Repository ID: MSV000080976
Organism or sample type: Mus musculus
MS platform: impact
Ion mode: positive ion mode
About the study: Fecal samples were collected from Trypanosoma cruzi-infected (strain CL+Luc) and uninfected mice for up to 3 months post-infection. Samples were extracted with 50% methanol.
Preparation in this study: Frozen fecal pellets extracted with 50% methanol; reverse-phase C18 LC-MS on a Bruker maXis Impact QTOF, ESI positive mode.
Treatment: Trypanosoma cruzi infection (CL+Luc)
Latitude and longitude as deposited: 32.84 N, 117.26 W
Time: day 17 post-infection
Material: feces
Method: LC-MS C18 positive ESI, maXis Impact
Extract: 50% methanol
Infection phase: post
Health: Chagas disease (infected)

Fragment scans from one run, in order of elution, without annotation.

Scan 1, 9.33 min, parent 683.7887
683.7860 | 100; 117.0950 | 13; 447.2938 | 12; 389.2517 | 10; 505.3361 | 9; 175.1366 | 9; 563.3801 | 8; 679.4604 | 7; 621.4184 | 6; 133.0901 | 6; 233.1785 | 5; 99.0836 | 5; 549.3503 | 4; 669.4047 | 4; 437.2385 | 4; 433.2725 | 4; 553.3165 | 4; 177.1152 | 4; 186.1267 | 4; 157.1251 | 4; 680.4641 | 4; 520.3266 | 4

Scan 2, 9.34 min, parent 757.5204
757.5208 | 100; 447.2945 | 9; 505.3373 | 9; 117.0950 | 8; 563.3776 | 8; 621.4184 | 7; 389.2533 | 7; 175.1370 | 6; 679.4608 | 6; 737.5012 | 5; 186.1286 | 4; 157.1256 | 3; 157.1075 | 3; 233.1778 | 3; 331.2115 | 3; 99.0844 | 3; 448.2976 | 2; 622.4218 | 2; 390.2570 | 2; 313.2015 | 2; 564.3809 | 2; 506.3382 | 2

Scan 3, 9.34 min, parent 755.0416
117.0954 | 100; 447.2950 | 96; 175.1366 | 80; 389.2526 | 77; 505.3354 | 75; 563.3754 | 73; 621.4200 | 66; 679.4617 | 61; 233.1782 | 48; 186.1272 | 43; 737.5040 | 42; 157.1262 | 39; 99.0842 | 34; 115.0793 | 33; 157.1085 | 30; 313.2008 | 29; 331.2146 | 25; 564.3807 | 24; 371.2427 | 21; 506.3401 | 21; 751.8234 | 20; 680.4627 | 20

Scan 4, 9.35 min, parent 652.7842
117.0954 | 100; 649.7623 | 77; 175.1370 | 66; 650.0972 | 65; 505.3313 | 61; 447.2926 | 56; 649.4313 | 52; 389.2440 | 49; 563.3784 | 37; 157.1267 | 35; 133.0891 | 33; 621.4183 | 31; 115.0789 | 31; 433.2788 | 30; 233.1783 | 29; 407.2278 | 26; 89.0642 | 25; 419.2634 | 25; 313.2010 | 23; 650.4368 | 23; 349.1833 | 23; 331.2089 | 22

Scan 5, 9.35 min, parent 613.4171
117.0949 | 100; 447.2931 | 86; 610.4000 | 68; 175.1371 | 66; 389.2535 | 65; 505.3360 | 57; 313.2000 | 57; 611.3898 | 51; 563.3729 | 45; 579.3376 | 33; 611.8892 | 32; 157.1251 | 31; 610.7272 | 28; 115.0790 | 27; 463.2523 | 27; 610.0681 | 27; 331.2119 | 26; 521.2957 | 26; 446.2735 | 26; 103.0435 | 23; 591.3923 | 23; 504.8195 | 22

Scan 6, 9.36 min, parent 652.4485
649.4287 | 100; 447.2907 | 92; 117.0951 | 87; 505.3317 | 76; 563.3754 | 73; 175.1364 | 69; 389.2519 | 68; 133.0894 | 61; 649.7610 | 60; 621.4172 | 55; 649.0906 | 49; 115.0781 | 46; 639.3921 | 45; 99.0840 | 42; 418.2601 | 41; 157.1269 | 40; 349.1835 | 38; 89.0646 | 35; 564.3835 | 33; 331.2126 | 33; 233.1772 | 32; 523.3065 | 32

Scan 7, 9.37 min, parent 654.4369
654.4356 | 100; 447.2935 | 11; 563.3737 | 10; 117.0946 | 8; 505.3313 | 8; 389.2518 | 8; 175.1370 | 7; 621.4209 | 6; 313.2034 | 4; 651.4149 | 4; 157.1268 | 4; 133.0901 | 4; 639.3940 | 4; 349.1861 | 4; 407.2270 | 3; 371.2418 | 3; 448.2985 | 3; 115.0789 | 3; 89.0644 | 3; 233.1795 | 3; 87.0486 | 3; 418.2532 | 3

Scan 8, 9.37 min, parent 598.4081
117.0947 | 100; 389.2545 | 100; 505.3328 | 99; 447.2932 | 84; 595.3884 | 76; 419.2290 | 62; 175.1360 | 62; 563.3781 | 59; 313.2013 | 54; 595.7179 | 54; 477.2688 | 53; 371.2423 | 46; 103.0431 | 44; 453.2768 | 39; 157.1254 | 38; 482.2961 | 37; 331.2098 | 37; 596.0598 | 36; 233.1811 | 35; 535.3081 | 34; 390.2555 | 32; 576.3839 | 32

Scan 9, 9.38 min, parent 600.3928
600.3942 | 100; 389.2556 | 12; 447.2942 | 11; 117.0949 | 7; 505.3329 | 7; 419.2280 | 6; 563.3777 | 6; 175.1365 | 5; 371.2431 | 4; 103.0451 | 3; 313.2008 | 3; 482.3030 | 3; 361.1869 | 3; 233.1776 | 3; 593.3565 | 3; 366.2108 | 3; 453.2798 | 3; 186.1267 | 3; 429.2851 | 3; 331.2136 | 2; 395.2393 | 2; 147.0674 | 2

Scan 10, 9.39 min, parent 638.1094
635.4178 | 100; 117.0952 | 95; 447.2957 | 91; 389.2531 | 77; 175.1371 | 73; 505.3350 | 73; 635.6630 | 65; 635.0884 | 63; 635.9146 | 54; 634.7512 | 54; 621.4218 | 48; 115.0792 | 45; 563.3800 | 45; 133.0896 | 39; 87.0496 | 37; 233.1782 | 34; 636.1635 | 33; 157.1268 | 32; 99.0849 | 32; 595.3702 | 31; 313.2020 | 30; 177.1166 | 28

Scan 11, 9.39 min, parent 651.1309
648.7587 | 100; 649.0909 | 98; 649.4267 | 93; 117.0950 | 40; 447.2921 | 39; 505.3342 | 32; 175.1368 | 32; 389.2521 | 32; 648.6909 | 29; 563.3767 | 28; 621.4197 | 25; 233.1788 | 24; 349.1865 | 23; 133.0892 | 20; 639.3923 | 17; 407.2297 | 15; 157.1266 | 15; 331.2101 | 14; 581.3576 | 14; 648.4371 | 13; 313.2016 | 13; 115.0799 | 12

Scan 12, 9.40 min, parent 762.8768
117.0951 | 100; 175.1368 | 95; 759.0282 | 95; 447.2943 | 83; 467.3109 | 80; 438.2897 | 77; 759.5298 | 76; 737.5031 | 74; 496.3325 | 72; 389.2521 | 71; 505.3374 | 64; 563.3781 | 64; 621.4254 | 64; 679.4595 | 62; 525.3544 | 62; 409.2705 | 59; 157.1263 | 54; 115.0807 | 50; 554.3762 | 47; 233.1775 | 44; 467.8129 | 41; 380.2484 | 37
